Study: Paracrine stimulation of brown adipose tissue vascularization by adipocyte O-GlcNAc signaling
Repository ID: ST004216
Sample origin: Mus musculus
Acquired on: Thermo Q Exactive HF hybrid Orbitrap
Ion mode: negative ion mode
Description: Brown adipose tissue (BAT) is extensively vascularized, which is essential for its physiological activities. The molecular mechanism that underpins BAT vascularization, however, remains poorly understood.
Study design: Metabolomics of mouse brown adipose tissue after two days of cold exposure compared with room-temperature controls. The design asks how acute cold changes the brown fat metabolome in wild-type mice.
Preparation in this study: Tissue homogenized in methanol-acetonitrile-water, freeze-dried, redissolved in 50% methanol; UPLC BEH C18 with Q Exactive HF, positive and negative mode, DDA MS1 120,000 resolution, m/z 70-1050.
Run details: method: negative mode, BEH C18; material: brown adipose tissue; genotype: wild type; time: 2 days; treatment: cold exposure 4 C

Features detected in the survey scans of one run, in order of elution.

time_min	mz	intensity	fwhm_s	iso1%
3.27	192.0667	3.0e5	6	11
3.27	146.9614	5.6e4	13	-
3.27	277.0439	1.2e4	6	-
3.28	241.1192	1.5e4	3	-
3.29	181.9175	1.3e4	31	-
3.30	595.1421	3.5e4	3	18
3.30	74.0247	1.5e4	7	-
3.32	122.0248	1.3e5	10	-
3.32	172.0980	5.9e4	6	-
3.33	116.0717	7.8e4	3	-
3.33	145.0507	1.5e4	6	-
3.34	304.9138	3.3e4	32	-
3.35	521.6069	1.4e4	14	-
3.35	372.9014	1.3e4	31	-
3.36	129.9759	5.8e4	31	-
3.38	102.9568	2.3e4	31	-
3.38	310.9308	1.6e4	31	-
3.39	208.9364	1.7e4	31	-
3.39	259.9333	1.4e4	31	-
3.39	321.9041	1.3e4	30	-
3.40	330.1492	5.4e4	3	14
3.40	242.9433	4.4e4	32	-
3.40	234.0804	3.1e4	6	11
3.41	119.9470	6.2e4	39	-
3.42	164.9274	3.3e4	25	-
3.43	288.9362	1.6e4	32	-
3.43	696.1274	1.2e4	2	-
3.43	685.1368	9.9e4	3	54
3.43	165.0194	3.7e4	6	-
3.43	96.9696	3.3e4	3	-
3.43	163.0402	2.2e4	7	11
3.44	179.0561	1.6e4	3	-
3.45	145.0507	1.5e4	4	-
3.47	294.0841	1.5e4	3	-
3.48	121.9441	1.9e4	39	-
3.50	158.9787	7.0e4	70	-
3.50	179.0561	1.6e4	7	-
3.50	219.1428	1.3e4	4	-
3.51	520.6071	2.6e5	3	41
3.51	728.1545	2.0e4	4	21
3.51	229.1556	1.5e4	4	-
3.51	1042.2250	1.4e4	2	35
3.52	122.0248	1.3e5	6	-
3.52	145.0507	1.5e4	4	-
3.52	190.0622	1.3e4	3	-
3.53	137.0721	7.6e4	3	7
3.53	191.9463	6.1e4	32	-
3.54	130.0874	1.6e5	7	-
3.54	96.9696	3.3e4	131	-
3.54	227.1400	2.7e4	16	-
3.54	284.1613	3.0e4	6	-
3.55	195.1138	1.8e4	4	-
3.55	357.0786	1.3e4	6	-
3.56	356.0813	2.2e5	5	22
3.56	735.1541	4.0e4	3	24
3.56	201.1132	2.9e4	5	11
3.57	167.0827	1.3e5	4	9
3.57	75.0087	9.7e4	8	-
3.57	216.1240	6.2e4	7	12
3.57	145.0507	1.9e4	4	-
3.57	184.0979	1.8e4	6	-
3.58	121.0296	6.8e4	163	-
3.58	111.0200	3.4e4	29	-
3.59	323.0884	1.3e5	6	-
3.59	122.0248	1.3e5	3	-
3.59	399.0995	3.6e4	5	13
3.59	290.0338	2.4e4	5	-
3.59	111.0088	1.9e4	8	-
3.59	562.1306	1.5e4	4	-
3.59	149.0768	1.4e4	4	-
3.60	191.0198	1.4e5	3	7
3.60	806.1351	1.4e5	7	32
3.60	87.1302	1.1e5	5	-
3.60	116.0717	8.2e4	11	-
3.60	196.0400	2.6e4	5	-
3.60	148.0707	1.9e4	4	-
3.60	803.1267	1.7e4	4	52
3.60	79.2433	1.7e4	3	-
3.60	87.2416	1.6e4	5	-
3.60	324.1928	1.6e4	5	-
3.60	822.1088	1.6e4	7	-
3.60	790.1618	1.4e4	7	-
3.60	75.0087	1.0e5	3	-
3.60	121.0296	7.5e4	14	-
3.60	124.0404	6.4e4	156	-
3.60	112.9373	4.8e4	5	-
3.60	868.1067	4.8e4	7	31
3.60	88.0404	3.2e4	60	-
3.60	179.0561	1.7e4	8	-
3.62	116.0717	8.4e4	3	-
3.63	218.0491	1.5e5	4	9
3.63	87.0087	4.0e4	21	-
3.63	324.0916	2.1e4	6	-
3.64	130.0874	1.6e5	9	-
3.64	890.0882	1.6e4	7	41
3.65	287.0704	1.8e4	4	-
3.65	308.0985	1.7e4	9	20
3.66	99.0088	1.3e4	17	-
3.67	111.0200	3.3e4	13	-
3.68	215.1124	5.8e4	5	-
3.68	145.0507	1.6e4	4	-
3.69	122.0248	1.4e5	7	-
3.69	206.0822	6.7e4	5	12
3.69	520.6070	1.4e4	5	-
3.71	122.0248	1.3e5	5	-
3.72	183.0299	4.3e4	7	9
3.72	145.0507	1.6e4	2	-
3.72	287.1068	1.5e4	5	-
3.73	130.9923	8.4e4	5	-
3.73	304.9138	4.0e4	128	-
3.73	184.0979	3.7e4	5	12
3.73	219.1428	2.5e4	3	-
3.73	99.0087	1.3e4	7	-
3.75	216.1240	1.0e5	3	10
3.75	336.1866	4.2e4	3	20
3.75	231.1075	1.4e4	4	-
3.76	75.0087	9.1e4	5	-
3.77	202.1085	1.2e5	5	9
3.77	116.0717	7.7e4	2	-
3.78	179.0561	1.7e4	16	-
3.79	260.0595	1.1e5	4	10
3.79	332.1615	3.6e4	3	21
3.79	145.0507	1.6e4	11	-
3.79	227.0825	1.4e4	3	-
3.80	201.1132	3.0e4	12	12
3.80	216.0699	1.9e4	4	-
3.81	122.0248	1.2e5	2	-
3.83	116.0717	8.5e4	4	-
3.84	208.9364	1.9e4	151	-
3.86	231.1075	1.2e4	3	-
3.87	130.9923	9.0e4	144	-
3.87	75.0087	8.9e4	5	-
3.87	229.1384	1.7e4	4	-
3.87	243.1235	1.4e4	4	-
3.87	315.0906	1.3e4	4	23
3.87	99.0087	1.3e4	5	-
3.87	116.0717	7.8e4	3	-
3.87	226.1196	6.5e4	5	10
3.89	335.1684	1.7e4	3	-
3.89	227.0825	1.2e4	4	-
3.90	165.0194	6.2e4	32	-
3.90	111.0200	3.3e4	5	-
3.90	458.2617	1.7e4	3	18
3.91	455.0971	8.4e4	4	18
3.91	262.0388	1.5e4	4	-
3.92	129.9759	8.6e4	20	-
3.93	340.1183	4.3e4	3	13
3.93	313.0993	2.2e4	3	-
3.94	122.0248	1.3e5	5	-
3.94	116.0717	7.8e4	9	-
3.94	277.1224	3.2e4	3	-
3.94	344.1649	1.6e4	3	-
3.96	121.0296	1.6e5	5	8
3.96	172.0980	6.4e4	4	-
3.96	437.0866	2.8e4	4	22
3.97	130.0874	1.4e5	40	-
3.98	227.1123	1.4e4	4	-
3.99	145.0507	1.7e4	7	-
3.99	87.0087	3.3e4	20	-
3.99	218.0821	3.1e4	4	16
3.99	175.9595	1.9e4	219	-
4.00	158.9786	7.2e4	2	-
4.00	145.0871	4.2e4	5	-
4.01	179.0561	1.5e4	7	-
4.01	240.1240	1.2e4	7	-
4.02	99.0087	1.3e4	5	-
4.02	251.1035	1.2e4	4	-
4.03	122.0248	1.3e5	4	-
4.03	129.9759	8.2e4	3	-
4.04	187.0070	5.4e4	2	11
4.04	182.0459	2.2e4	4	-
4.04	372.9014	1.4e4	122	-
4.05	158.9787	7.1e4	6	-
4.06	236.0927	8.8e4	4	12
4.06	145.0507	1.6e4	4	-
4.06	121.0296	8.9e4	7	-
4.06	187.0071	8.5e4	2	7
4.06	111.0200	3.6e4	19	-
4.06	271.9844	1.2e4	3	-
4.08	269.1340	2.7e4	3	-
4.08	232.1188	1.8e4	3	-
4.09	260.1037	7.1e4	3	15
4.09	318.1458	5.0e4	4	19
4.09	177.0718	1.9e4	3	-
4.11	145.0507	1.6e4	2	-
4.12	122.0248	1.3e5	5	-
4.13	321.9040	1.2e4	78	-
4.13	99.0087	1.2e4	5	-
4.15	126.9051	5.4e4	6	-
4.16	212.9791	2.5e5	2	-
4.16	480.6239	1.3e4	3	-
4.19	122.0248	1.3e5	6	-
4.19	191.9463	7.7e4	201	-
4.19	116.0717	7.7e4	11	-
4.19	297.9565	2.5e4	4	-
4.19	288.9362	1.8e4	130	-
4.20	281.1075	2.9e4	103	-
4.21	226.1083	2.3e4	4	-
4.23	145.0507	1.6e4	15	-
4.24	342.0877	5.2e4	3	11
4.24	332.0588	1.2e4	3	-
4.25	158.9786	7.6e4	6	-
4.25	143.9157	4.2e4	238	-
4.25	200.1292	4.1e4	3	16
4.26	103.0401	3.7e4	388	-
4.26	99.0087	1.2e4	4	-
4.27	164.9274	4.3e4	38	-
4.28	784.1531	1.3e4	3	38
4.28	122.0248	1.3e5	5	-
4.30	359.1247	1.3e4	3	-
4.31	116.9286	2.9e4	181	-
4.33	121.0296	7.5e4	14	-
4.33	259.1383	5.4e4	3	-
4.33	99.0087	1.2e4	4	-
4.33	250.1083	1.3e5	3	16
4.33	294.1505	5.0e4	3	17
4.33	111.0200	3.3e4	9	-
4.33	166.0511	1.2e4	4	-
4.34	126.9051	5.8e4	20	-
4.36	209.1295	2.7e4	4	13
4.37	158.9786	7.8e4	7	-
4.37	289.1190	2.1e4	3	-
4.38	116.0717	7.6e4	4	-
4.38	182.9886	2.2e4	34	-
4.39	122.0248	1.3e5	5	-
4.39	145.0507	1.7e4	10	-
4.40	633.2050	2.7e4	3	28
4.41	111.0200	3.7e4	26	-
4.42	122.0248	1.3e5	2	-
4.42	204.0665	1.6e4	3	-
4.44	116.0717	7.6e4	12	-
4.45	307.0621	1.5e4	5	-
4.46	285.0799	1.2e5	6	13
4.46	135.0453	3.3e4	4	-
4.46	213.0767	1.3e4	3	-
4.48	438.1265	1.8e5	3	17
4.48	421.1364	1.7e5	3	19
4.48	255.0886	1.5e5	3	13
4.48	375.1309	1.3e5	3	17
4.48	411.1076	1.3e5	3	21
4.48	294.1505	4.3e4	3	14
4.48	143.0714	2.0e4	38	-
4.48	401.2405	2.0e4	3	19
4.48	99.0087	1.4e4	16	-
4.50	121.0296	8.4e4	8	-
4.51	154.0511	1.6e4	5	-
4.52	289.1191	2.0e4	3	-
4.52	195.1139	1.4e4	3	-
4.54	329.1063	3.7e4	4	16
4.55	358.1805	3.1e4	3	-
4.55	260.0925	2.9e4	3	14
4.55	269.1226	1.4e4	3	-
4.56	243.1136	2.6e4	3	-
4.56	243.1711	1.5e4	3	-
4.56	436.1107	1.4e4	4	-
4.58	250.1083	1.7e5	3	14
4.58	259.1383	7.2e4	3	-
4.58	145.0507	1.6e4	12	-
4.60	122.0248	1.3e5	8	-
4.60	158.9786	7.9e4	15	4
4.60	146.9615	6.0e4	15	-
4.62	262.0354	2.5e4	3	-
4.62	218.0457	1.2e4	3	-
4.63	171.1028	6.2e4	12	-
4.63	150.0561	3.4e4	4	-
4.64	372.1597	1.5e4	3	-
4.65	194.0458	2.0e5	3	10
4.65	122.0248	1.3e5	3	-
4.67	102.9568	5.5e4	52	-
4.67	126.9051	5.0e4	13	-
4.67	212.1292	2.5e4	5	14
4.67	167.0350	1.8e4	6	-
4.68	447.0931	4.0e4	3	23
4.68	179.0875	1.4e4	4	-
4.69	130.0874	1.4e5	306	-
4.69	173.1184	2.8e4	4	-
4.70	116.0717	7.6e4	7	-
4.75	122.0248	1.3e5	2	-
4.77	102.9568	5.6e4	6	-
4.77	166.9244	1.6e4	230	-
4.79	122.0248	1.3e5	5	-
4.79	126.9051	5.1e4	9	-
4.79	181.0718	1.7e4	131	-
4.80	116.0717	8.1e4	6	-
4.80	287.1068	2.3e4	3	-
4.81	297.0799	1.3e4	4	-
4.83	145.0507	1.7e4	8	-
4.84	179.0561	1.7e4	46	-
4.86	138.0197	6.5e4	13	-
4.90	138.0197	2.1e5	3	6
4.90	126.9051	5.2e4	23	-
4.90	145.0507	1.9e4	3	-
4.92	227.1288	4.1e4	4	14
4.93	784.1533	2.3e4	3	37
4.94	183.1027	4.3e4	4	12
4.95	259.9334	2.5e4	188	-
4.96	99.9258	2.9e4	114	-
4.97	158.9786	7.5e4	10	-
4.97	100.9336	5.5e4	24	-
4.97	87.0087	3.5e4	69	-
4.97	462.1913	1.7e4	9	21
4.97	216.1240	1.3e4	3	-
4.98	215.1287	7.0e4	6	15
5.00	195.1139	1.6e4	3	-
5.02	149.0769	1.1e5	4	8
5.02	178.9490	1.2e4	219	-
5.02	175.9687	1.4e4	223	-
5.03	116.0717	7.5e4	17	-
5.04	357.1202	1.3e4	3	-
5.05	414.1182	2.4e4	3	-
5.05	204.9731	1.3e4	17	-
5.06	144.0456	2.3e5	4	9
5.06	159.1028	2.3e5	3	8
5.06	186.1136	9.2e4	3	8
5.06	249.0224	2.1e4	9	18
5.06	179.0561	1.8e4	31	-
5.07	180.0667	8.6e4	3	-
5.09	146.9615	5.6e4	88	-
5.10	514.3240	3.0e4	3	29
5.12	122.0248	1.4e5	20	-
5.12	214.1448	1.2e5	3	12
5.13	181.9175	1.8e4	199	-
5.13	277.1555	1.2e4	4	-
5.14	213.1132	1.4e4	4	-
5.15	100.9336	5.9e4	6	-
5.15	372.1962	4.6e4	3	-
5.15	283.1184	1.2e4	3	-
5.17	231.1236	1.3e4	3	-
5.18	227.1288	1.8e4	5	-
5.21	225.1131	2.6e4	4	13
5.21	207.1026	1.2e4	3	-
5.22	321.0437	1.4e5	3	15
5.22	406.0212	1.9e4	3	-
5.25	165.0194	1.5e5	56	-
5.25	121.0296	9.4e4	46	-
5.25	299.0956	8.7e4	4	13
5.25	100.9336	5.8e4	2	-
5.25	145.0507	1.9e4	22	-
5.25	321.0777	1.3e4	4	-
5.26	243.1136	3.9e4	3	12
5.26	252.1438	1.6e4	3	-
5.28	343.1220	3.6e4	3	-
5.31	169.0871	1.4e5	3	9
5.31	126.9051	6.4e4	17	-
5.31	125.0972	2.7e4	3	-
5.31	99.9258	2.6e4	9	-
5.32	226.1447	1.7e4	4	-
5.32	277.1554	1.2e4	4	-
5.33	224.1291	3.8e4	8	17
5.33	206.1186	2.2e4	6	-
5.36	100.9336	6.4e4	9	-
5.39	165.0194	1.5e5	3	-
5.39	209.1295	3.0e4	3	12
5.40	159.1027	5.4e4	4	-
5.40	88.0404	3.7e4	369	-
5.40	151.0401	2.2e4	4	-
5.45	121.0295	9.8e4	8	-
5.45	145.0507	1.9e4	10	-
5.46	165.0194	1.5e5	4	-
5.46	122.0248	1.4e5	9	-
5.46	198.1135	2.5e4	5	-
5.47	75.0087	2.6e5	7	-
5.47	161.0457	9.9e4	169	-
5.47	105.0193	2.6e4	3	-
5.49	141.0922	1.1e5	3	8
5.49	213.0768	6.3e4	3	12
5.49	213.0556	3.4e4	4	18
5.49	298.0542	1.6e4	2	-
5.50	327.9210	1.5e4	151	-
5.52	100.9336	6.7e4	5	-
5.52	385.2231	2.3e4	3	-
5.54	183.1027	2.2e4	5	-
5.54	179.0561	1.9e4	32	-
5.56	121.0296	1.0e5	6	-
5.56	184.0979	4.9e4	3	8
5.60	292.1188	2.0e4	3	-
5.61	165.0194	1.6e5	10	-
5.61	100.9336	7.0e4	4	-
5.62	158.9786	8.4e4	224	4
5.63	221.0818	5.3e4	3	15
5.66	100.9336	7.2e4	5	-
5.68	172.0802	2.3e4	4	-
5.68	145.0507	2.0e4	4	-
5.70	343.1397	1.8e4	3	-
5.71	147.0300	1.7e4	211	-
5.71	179.1190	1.9e4	3	-
5.73	126.9051	5.3e4	5	-
5.73	386.2117	2.2e4	3	-
5.74	145.0507	1.9e4	4	-
5.76	101.0244	7.9e4	32	-
5.76	208.0615	1.9e4	3	-
5.78	239.1287	2.7e4	4	-
5.78	197.1183	2.5e4	4	-
5.80	150.0020	2.0e4	5	-
5.81	121.0295	1.2e5	30	-
5.82	165.0194	1.9e5	8	-
5.82	241.0730	1.5e5	3	12
5.82	100.9336	7.4e4	6	-
5.82	189.9316	2.8e4	277	-
5.83	357.1376	2.4e4	3	-
